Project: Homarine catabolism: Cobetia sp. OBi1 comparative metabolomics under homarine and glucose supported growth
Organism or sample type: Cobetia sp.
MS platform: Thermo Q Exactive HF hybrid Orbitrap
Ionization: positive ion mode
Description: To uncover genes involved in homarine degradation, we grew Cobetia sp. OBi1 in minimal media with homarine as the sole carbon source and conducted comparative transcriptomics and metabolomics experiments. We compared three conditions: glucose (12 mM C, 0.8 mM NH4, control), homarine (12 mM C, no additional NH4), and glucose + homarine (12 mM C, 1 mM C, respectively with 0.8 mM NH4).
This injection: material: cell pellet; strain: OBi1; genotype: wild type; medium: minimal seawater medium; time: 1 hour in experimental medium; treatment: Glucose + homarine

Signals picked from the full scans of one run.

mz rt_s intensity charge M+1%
80.948 752 2.5e4 - -
214.006 752 1.4e4 - -
365.106 753 6.3e4 - -
144.928 753 5.6e4 - -
196.082 753 3.3e4 - -
140.959 753 2.5e4 - -
161.129 753 2.2e4 - -
163.033 753 1.5e4 - -
240.919 753 1.3e4 - -
208.935 753 1.2e4 - -
450.019 753 1.1e4 - -
391.961 753 9.2e3 - -
188.948 753 8.4e3 - -
278.903 754 2.8e4 - -
78.956 754 2.7e4 - -
218.937 754 2.3e4 - -
400.888 754 2.2e4 - -
335.978 754 1.8e4 - -
278.995 754 1.6e4 - -
294.952 754 1.5e4 - -
107.967 754 1.5e4 - -
300.977 754 1.3e4 - -
330.986 754 1.3e4 - -
356.881 754 1.0e4 - -
227.033 754 8.8e3 - -
381.080 754 8.0e3 - -
179.035 755 1.2e4 - -
234.918 755 1.1e4 - -
274.991 755 1.1e4 - -
299.943 755 1.0e4 - -
478.866 755 9.4e3 - -
248.053 755 8.2e3 - -
62.982 757 7.1e4 - -
253.009 757 2.4e4 - -
106.972 757 2.1e4 - -
324.059 758 6.2e4 - -
313.996 758 3.7e4 - -
360.150 758 3.3e4 - -
112.051 758 2.9e4 - -
97.029 758 2.6e4 - -
474.894 758 1.3e4 - -
300.885 758 8.2e3 - -
346.041 759 2.4e4 - -
318.112 759 9.7e3 - -
106.053 761 1.8e4 - -
206.009 762 1.1e4 - -
240.143 762 8.4e3 - -
178.993 763 6.2e4 - -
200.975 763 1.5e4 - -
262.140 763 9.2e3 - -
194.967 763 8.3e3 - -
206.022 763 7.8e3 - -
272.970 764 4.3e4 - -
184.028 764 3.9e4 - -
282.035 764 3.0e4 - -
97.085 764 9.7e3 - -
248.088 764 9.4e3 - -
260.151 764 8.5e3 - -
214.984 764 8.5e3 - -
360.997 765 5.3e4 - -
224.032 765 1.9e4 - -
382.979 765 1.5e4 - -
321.004 765 1.4e4 - -
246.243 765 1.3e4 - -
306.095 765 1.2e4 - -
204.134 765 9.8e3 - -
304.017 765 9.2e3 - -
191.066 765 8.2e3 - -
243.027 766 7.2e4 - -
278.064 766 6.8e4 - -
305.001 766 4.3e4 - -
242.043 766 3.2e4 - -
261.037 766 2.6e4 - -
304.162 766 1.7e4 - -
298.993 766 1.5e4 - -
276.156 766 1.5e4 - -
81.034 766 9.6e3 - -
225.016 766 8.7e3 - -
320.975 766 8.1e3 - -
260.053 767 7.3e4 - -
200.032 767 3.2e4 - -
126.055 767 3.0e4 - -
207.006 767 2.1e4 - -
257.088 767 1.4e4 - -
360.012 767 9.7e3 - -
129.139 768 7.7e3 - -
151.097 769 8.5e3 - -
413.165 772 6.4e4 1 21
437.134 772 1.3e4 - -
222.014 772 1.1e4 - -
348.140 772 9.4e3 - -
456.027 773 1.9e4 - -
106.053 773 1.8e4 - -
508.095 773 1.2e4 - -
145.097 773 8.8e3 - -
124.041 774 3.6e4 - -
550.064 774 1.3e4 - -
114.559 774 9.0e3 - -
108.069 774 7.8e3 - -
310.113 775 7.0e4 1 13
332.095 775 4.0e4 - -
435.147 775 1.1e4 - -
131.053 775 9.9e3 - -
106.066 775 9.3e3 - -
232.141 775 8.8e3 - -
123.081 775 8.7e3 - -
142.052 775 8.5e3 - -
230.140 775 8.3e3 - -
196.108 776 6.7e4 - -
680.111 776 4.3e4 1 28
528.082 776 3.1e4 - -
702.093 776 2.2e4 - -
522.073 776 1.4e4 - -
290.146 776 1.1e4 - -
528.107 776 1.0e4 - -
72.045 776 9.0e3 - -
220.133 776 8.9e3 - -
273.037 777 8.3e4 1 8
237.016 777 5.4e4 - -
391.007 777 3.0e4 - -
697.137 777 2.2e4 - -
276.108 777 1.7e4 - -
351.015 777 1.2e4 - -
136.087 777 9.6e3 - -
458.025 777 9.2e3 - -
139.039 777 9.1e3 - -
255.027 777 8.5e3 - -
329.004 777 8.2e3 - -
154.050 777 8.2e3 - -
273.254 777 8.1e3 - -
201.973 777 8.0e3 - -
313.030 778 9.0e4 1 8
141.074 778 5.1e4 - -
291.069 778 4.5e4 - -
161.092 778 3.0e4 - -
153.090 778 2.3e4 - -
335.012 778 2.2e4 - -
124.100 778 2.1e4 - -
167.154 778 2.0e4 - -
142.080 778 1.4e4 - -
270.106 779 3.2e4 - -
140.995 780 1.7e4 - -
125.038 781 4.4e4 - -
308.074 781 3.3e4 - -
97.992 781 2.8e4 - -
120.972 781 2.3e4 - -
412.989 781 1.2e4 - -
335.083 781 1.1e4 - -
240.918 781 8.6e3 - -
313.101 782 5.7e4 1 12
429.016 782 2.3e4 - -
280.984 783 8.6e3 - -
186.944 785 1.4e4 - -
162.009 787 7.8e4 - -
141.051 787 6.5e4 - -
405.010 787 5.0e4 1 14
168.946 787 1.6e4 - -
179.035 787 9.9e3 - -
645.198 787 9.4e3 - -
361.209 787 9.2e3 - -
303.048 787 8.2e3 - -
589.045 788 6.1e4 1 18
165.067 788 4.4e4 - -
426.992 788 7.8e3 - -
291.130 789 6.3e4 - -
122.007 789 3.8e4 - -
611.027 789 2.8e4 - -
106.053 789 1.8e4 - -
275.278 789 8.3e3 - -
291.048 790 2.2e4 - -
165.071 790 1.9e4 - -
298.902 790 1.6e4 - -
242.908 790 1.5e4 - -
422.036 790 1.4e4 - -
156.981 790 1.2e4 - -
527.159 791 1.4e4 - -
396.916 791 1.1e4 - -
522.203 792 2.9e4 1 24
282.101 792 2.7e4 - -
198.007 792 2.4e4 - -
427.096 792 2.1e4 - -
396.395 792 1.2e4 - -
134.045 793 3.0e4 - -
252.940 793 1.2e4 - -
183.975 793 9.7e3 - -
142.948 794 7.7e4 - -
177.051 794 4.7e4 - -
221.014 794 4.0e4 - -
158.922 794 9.5e3 - -
180.904 795 9.9e3 - -
276.921 797 1.3e4 - -
220.926 798 6.4e4 - -
164.930 798 3.6e4 - -
124.041 798 3.1e4 - -
198.944 798 1.6e4 - -
201.973 798 1.1e4 - -
236.900 798 1.1e4 - -
142.939 798 9.5e3 - -
186.912 798 8.4e3 - -
151.097 798 8.1e3 - -
